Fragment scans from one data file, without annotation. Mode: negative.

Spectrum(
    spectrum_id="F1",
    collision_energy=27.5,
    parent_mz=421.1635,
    x=[421.1644,59.0126,71.0126,377.1809,89.0234,73.0281,101.0232,125.0231,123.0441,85.0282],
    abundance=[100,88,45,27,23,22,20,19,17,15]
)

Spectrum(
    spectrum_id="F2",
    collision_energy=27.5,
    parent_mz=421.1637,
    x=[377.1805,59.0126,71.0124,421.1634,89.0232,101.0234,99.0077,125.0235,123.0439,85.0281],
    abundance=[100,76,54,49,34,20,19,18,17,16]
)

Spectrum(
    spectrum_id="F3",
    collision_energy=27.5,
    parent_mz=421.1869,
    x=[421.1859,137.0234,406.1631,195.0655,269.0456,391.1396,139.0390,59.0125,181.0499,125.0234],
    abundance=[100,37,35,28,21,17,17,16,15,12]
)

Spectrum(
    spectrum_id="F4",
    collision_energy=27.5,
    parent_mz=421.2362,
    x=[185.0213,110.9842,78.9578,253.2171,167.0105,421.2355,152.9951],
    abundance=[100,58,44,28,14,11,6]
)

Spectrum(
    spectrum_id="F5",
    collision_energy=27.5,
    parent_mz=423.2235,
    x=[291.1815,71.0126,101.0233,59.0125,423.2235,89.0232,85.0283,131.0340,113.0234,73.0282],
    abundance=[100,87,80,69,50,39,37,31,25,25]
)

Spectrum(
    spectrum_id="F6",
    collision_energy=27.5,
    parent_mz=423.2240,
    x=[291.1814,423.2236,71.0126,101.0232,59.0125,73.0282,85.0282,161.0447,113.0233,83.0126],
    abundance=[100,55,52,51,32,28,28,21,21,12]
)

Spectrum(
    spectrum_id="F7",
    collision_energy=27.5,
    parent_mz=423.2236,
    x=[291.1815,71.0126,101.0233,59.0125,423.2235,85.0283,89.0232,73.0282,131.0341,113.0234],
    abundance=[100,99,88,79,54,47,41,31,30,29]
)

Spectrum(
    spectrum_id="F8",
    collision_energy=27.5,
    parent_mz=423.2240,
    x=[291.1815,101.0232,71.0126,423.2236,85.0283,59.0125,73.0282,161.0447,113.0233,83.0126],
    abundance=[100,61,56,46,31,29,28,26,23,14]
)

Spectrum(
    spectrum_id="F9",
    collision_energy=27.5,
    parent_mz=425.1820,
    x=[201.1279,245.1181,59.0125,425.1843,186.1043,71.0126,89.0232,101.0232,113.0235,119.0339],
    abundance=[100,78,50,41,31,29,28,17,11,11]
)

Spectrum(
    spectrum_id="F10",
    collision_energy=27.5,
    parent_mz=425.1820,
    x=[201.1280,245.1182,59.0126,425.1844,186.1043,71.0126,89.0232,101.0232,113.0232,171.0804],
    abundance=[100,82,51,43,30,28,26,18,12,10]
)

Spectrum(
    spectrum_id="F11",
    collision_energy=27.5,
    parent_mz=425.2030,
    x=[59.0125,89.0232,71.0126,407.0779,137.0235,101.0232,119.0339,179.0551,151.0390,113.0229],
    abundance=[100,68,55,45,29,27,26,26,20,19]
)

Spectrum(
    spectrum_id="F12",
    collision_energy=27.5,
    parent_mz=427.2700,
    x=[59.0125,293.2123,311.2240],
    abundance=[100,12,5]
)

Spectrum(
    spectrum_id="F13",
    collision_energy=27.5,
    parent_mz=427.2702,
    x=[59.0125,293.2126,70.1030],
    abundance=[100,13,4]
)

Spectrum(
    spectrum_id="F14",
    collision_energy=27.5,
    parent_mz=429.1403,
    x=[205.0501,190.0264,429.1399,175.0029,59.0126,71.0126,223.0610,101.0232,149.0235,164.0471],
    abundance=[100,87,72,36,21,16,16,12,11,9]
)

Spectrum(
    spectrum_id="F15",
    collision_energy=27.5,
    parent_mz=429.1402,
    x=[161.0235,429.1399,133.0285,135.0443,59.0125,162.0268,71.0125,101.0233,179.0343],
    abundance=[100,67,33,9,6,5,5,4,4]
)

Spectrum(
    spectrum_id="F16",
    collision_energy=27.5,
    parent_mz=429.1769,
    x=[59.0125,223.1336,267.1238,71.0126,89.0232,153.0550,101.0232,187.1120,107.0492,123.0441],
    abundance=[100,71,54,21,18,16,13,13,12,11]
)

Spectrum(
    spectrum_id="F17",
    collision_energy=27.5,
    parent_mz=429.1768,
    x=[59.0125,89.0232,71.0125,101.0232,163.0603,205.0711,119.0339,143.0340,113.0233,85.0282],
    abundance=[100,56,51,46,35,34,29,21,21,18]
)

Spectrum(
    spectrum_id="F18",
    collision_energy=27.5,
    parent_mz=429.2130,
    x=[59.0125,89.0232,71.0125,101.0232,119.0339,113.0233,223.1333,267.1236,179.0553,85.0283],
    abundance=[100,30,22,12,9,9,8,7,6,4]
)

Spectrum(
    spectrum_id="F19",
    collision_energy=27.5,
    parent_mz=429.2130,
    x=[59.0125,89.0232,71.0126,101.0232,119.0340,113.0234,179.0553],
    abundance=[100,28,20,10,10,9,6]
)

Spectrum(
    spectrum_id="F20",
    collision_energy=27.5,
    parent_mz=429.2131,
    x=[59.0125,89.0232,71.0126,101.0233,119.0339,113.0234],
    abundance=[100,23,15,8,8,6]
)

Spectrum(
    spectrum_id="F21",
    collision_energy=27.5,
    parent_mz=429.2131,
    x=[59.0125,89.0232,101.0232,71.0126,119.0339],
    abundance=[100,11,9,9,6]
)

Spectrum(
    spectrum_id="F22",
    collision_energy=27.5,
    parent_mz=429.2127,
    x=[59.0125,89.0232,71.0125],
    abundance=[100,10,7]
)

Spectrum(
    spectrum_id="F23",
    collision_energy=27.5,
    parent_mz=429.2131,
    x=[59.0125,89.0232,71.0126,119.0340,101.0232,113.0235],
    abundance=[100,16,10,6,5,4]
)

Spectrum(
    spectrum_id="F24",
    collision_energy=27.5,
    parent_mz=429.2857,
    x=[59.0125,295.2280],
    abundance=[100,10]
)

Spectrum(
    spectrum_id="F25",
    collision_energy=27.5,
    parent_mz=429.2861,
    x=[59.0125,295.2276],
    abundance=[100,9]
)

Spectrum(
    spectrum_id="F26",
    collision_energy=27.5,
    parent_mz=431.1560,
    x=[89.0232,59.0125,71.0126,431.1550,149.0447,101.0232,125.0235,99.0076,73.0282,119.0490],
    abundance=[100,94,77,61,49,39,26,24,22,20]
)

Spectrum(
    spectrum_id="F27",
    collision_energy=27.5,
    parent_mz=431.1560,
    x=[59.0125,209.0815,179.0343,194.0581,161.0238],
    abundance=[100,18,6,5,4]
)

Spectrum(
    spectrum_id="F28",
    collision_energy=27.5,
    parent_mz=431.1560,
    x=[89.0232,59.0125,71.0126,431.1550,149.0447,101.0232,125.0235,99.0076,73.0282,119.0490],
    abundance=[100,94,77,61,49,39,26,24,22,20]
)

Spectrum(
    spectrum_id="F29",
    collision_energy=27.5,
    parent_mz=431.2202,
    x=[152.9949,78.9578,96.9685,431.2198,171.0058],
    abundance=[100,53,7,5,4]
)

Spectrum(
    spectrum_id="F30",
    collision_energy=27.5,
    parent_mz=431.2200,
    x=[152.9950,78.9578,431.2204,96.9685,59.0126],
    abundance=[100,75,10,6,4]
)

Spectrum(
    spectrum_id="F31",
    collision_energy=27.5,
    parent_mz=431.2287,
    x=[59.0125,285.0404,255.0295,284.0327,71.0126,227.0346],
    abundance=[100,8,5,5,5,4]
)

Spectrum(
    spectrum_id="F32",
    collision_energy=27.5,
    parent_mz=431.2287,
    x=[59.0125,71.0126,285.0400,101.0232,371.2071,431.2324,161.0446],
    abundance=[100,6,6,5,4,4,4]
)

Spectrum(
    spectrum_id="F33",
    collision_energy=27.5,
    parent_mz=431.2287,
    x=[59.0125,71.0126,101.0232,119.0340,431.2297,89.0232,161.0447],
    abundance=[100,7,7,6,5,5,4]
)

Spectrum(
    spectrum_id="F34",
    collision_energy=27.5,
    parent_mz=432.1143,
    x=[59.0125,61.9870,145.0286,286.0118,146.0318,71.0126,101.0232,89.0233,113.0234,300.0265],
    abundance=[100,96,29,21,18,17,14,10,10,10]
)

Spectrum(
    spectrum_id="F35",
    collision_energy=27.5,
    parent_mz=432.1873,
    x=[61.9870,59.0125,89.0232,71.0125,101.0232,149.0446,99.0076,113.0233,73.0283,131.0340],
    abundance=[100,38,33,28,16,14,7,7,7,6]
)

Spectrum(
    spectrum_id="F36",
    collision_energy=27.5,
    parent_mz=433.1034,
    x=[433.1040,287.0459,286.0407,285.0386,257.0353,59.0125,256.0333,255.0297,229.0394,227.0345],
    abundance=[100,85,78,52,41,30,26,25,22,21]
)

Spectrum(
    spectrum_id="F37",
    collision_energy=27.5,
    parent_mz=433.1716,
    x=[59.0125,71.0126,101.0232,161.0445,85.0284,113.0229,125.0232,73.0281,89.0234,373.1501],
    abundance=[100,22,17,15,10,8,8,7,6,5]
)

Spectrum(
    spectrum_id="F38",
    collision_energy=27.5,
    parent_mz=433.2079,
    x=[59.0125,101.0232,73.0282,71.0126,113.0233,83.0127,89.0232,161.0448],
    abundance=[100,19,19,11,6,5,5,4]
)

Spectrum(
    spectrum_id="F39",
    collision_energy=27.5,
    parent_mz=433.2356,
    x=[152.9950,78.9578,433.2359,59.0126,96.9684],
    abundance=[100,70,11,7,6]
)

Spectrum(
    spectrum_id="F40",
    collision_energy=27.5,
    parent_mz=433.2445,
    x=[59.0125,71.0126,89.0232,101.0232,433.2437,113.0234,161.0446,119.0339,85.0283,73.0282],
    abundance=[100,50,44,38,30,22,21,20,14,12]
)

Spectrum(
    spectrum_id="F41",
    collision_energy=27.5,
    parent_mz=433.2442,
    x=[59.0125,71.0125,89.0232,101.0234],
    abundance=[100,8,6,6]
)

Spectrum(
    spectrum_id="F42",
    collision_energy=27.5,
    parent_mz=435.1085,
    x=[341.0664,189.0186,435.1082,217.0136,177.0185,109.0284,123.0441,219.0295,342.0701,190.0258],
    abundance=[100,50,30,29,23,15,15,11,10,10]
)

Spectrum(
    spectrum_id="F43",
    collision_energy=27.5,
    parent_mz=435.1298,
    x=[123.0441,281.0665,153.0548,137.0234,93.0333,71.0125,101.0232,435.1303,282.0697,59.0125],
    abundance=[100,93,70,53,24,11,8,8,7,5]
)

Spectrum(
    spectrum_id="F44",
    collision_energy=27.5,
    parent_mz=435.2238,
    x=[89.0232,59.0125,71.0125,101.0232,149.0446,131.0340,191.0554,113.0233,85.0283,73.0282],
    abundance=[100,93,90,58,56,50,23,19,19,16]
)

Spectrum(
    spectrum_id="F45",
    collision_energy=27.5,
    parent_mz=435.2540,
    x=[163.0756,148.0520,435.2535,420.2308,257.1544,164.0788,149.0552],
    abundance=[100,99,10,9,7,6,5]
)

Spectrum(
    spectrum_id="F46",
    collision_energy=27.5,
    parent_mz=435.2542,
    x=[163.0756,148.0521,435.2541,420.2309,257.1549,164.0789,149.0553],
    abundance=[100,98,14,10,7,5,5]
)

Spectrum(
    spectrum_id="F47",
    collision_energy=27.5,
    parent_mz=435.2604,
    x=[59.0125],
    abundance=[100]
)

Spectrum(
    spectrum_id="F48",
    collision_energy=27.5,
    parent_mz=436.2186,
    x=[59.0125,61.9870,61.0168,71.0125,60.0159,123.0442,101.0233,153.0548,85.0285,89.0231],
    abundance=[100,53,18,14,13,8,8,8,7,7]
)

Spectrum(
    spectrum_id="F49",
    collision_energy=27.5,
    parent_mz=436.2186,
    x=[61.9870,59.0125,145.0285,342.0699,151.0392,61.0168,152.0426,341.0658,71.0125,117.0333],
    abundance=[100,40,16,15,13,7,6,6,6,6]
)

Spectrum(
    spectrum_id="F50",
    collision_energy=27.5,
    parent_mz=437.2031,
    x=[59.0125,125.0234,71.0126],
    abundance=[100,18,4]
)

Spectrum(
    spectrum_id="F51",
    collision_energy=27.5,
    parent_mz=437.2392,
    x=[71.0126,305.1970,101.0232,59.0125,437.2392,89.0232,85.0283,131.0340,73.0282,113.0233],
    abundance=[100,95,89,85,63,47,42,35,28,28]
)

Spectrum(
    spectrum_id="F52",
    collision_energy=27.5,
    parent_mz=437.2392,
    x=[305.1969,437.2391,101.0232,71.0125,59.0125,85.0282,73.0282,113.0232,161.0447,99.0075],
    abundance=[100,95,76,70,48,40,37,25,21,16]
)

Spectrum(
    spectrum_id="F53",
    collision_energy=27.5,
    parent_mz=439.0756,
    x=[96.9589,96.9682,78.9578],
    abundance=[100,19,9]
)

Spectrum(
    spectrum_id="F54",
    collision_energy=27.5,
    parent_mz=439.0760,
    x=[96.9589,96.9681,78.9578],
    abundance=[100,17,6]
)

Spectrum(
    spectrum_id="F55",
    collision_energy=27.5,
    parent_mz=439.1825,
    x=[59.0125,379.1606,89.0232,195.0657,150.0314,149.0447,71.0125,165.0550,101.0232,165.0184],
    abundance=[100,92,90,90,68,56,54,53,36,30]
)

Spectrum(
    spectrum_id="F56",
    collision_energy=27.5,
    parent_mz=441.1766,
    x=[133.0649,71.0125,161.0446,101.0232,59.0125,441.1769,85.0282,113.0232,73.0281,89.0232],
    abundance=[100,31,28,17,17,16,15,14,10,6]
)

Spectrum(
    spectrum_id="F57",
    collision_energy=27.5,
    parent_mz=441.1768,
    x=[59.0125,441.1769,71.0125,89.0232,101.0233,119.0339,330.1317,113.0234,331.1392,139.0756],
    abundance=[100,99,77,69,52,36,36,27,20,17]
)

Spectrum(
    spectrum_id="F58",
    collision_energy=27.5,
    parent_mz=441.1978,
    x=[381.1769,235.1185,59.0125,101.0233,71.0126,85.0283,73.0282,83.0125,113.0234,161.0447],
    abundance=[100,94,79,53,38,25,21,17,14,14]
)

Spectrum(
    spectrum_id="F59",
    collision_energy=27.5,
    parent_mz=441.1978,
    x=[381.1768,235.1185,59.0126,101.0232,71.0126,85.0283,73.0282,113.0233,161.0452,83.0128],
    abundance=[100,79,64,38,36,25,17,16,12,11]
)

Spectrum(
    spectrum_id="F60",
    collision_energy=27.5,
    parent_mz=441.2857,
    x=[277.2172,278.2210],
    abundance=[100,11]
)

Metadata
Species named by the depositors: Cinnamomum camphora
Mass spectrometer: Q Exactive
Project: Reference metabolome of Cinnamomum camphora, several tissues, redundant spectra removed
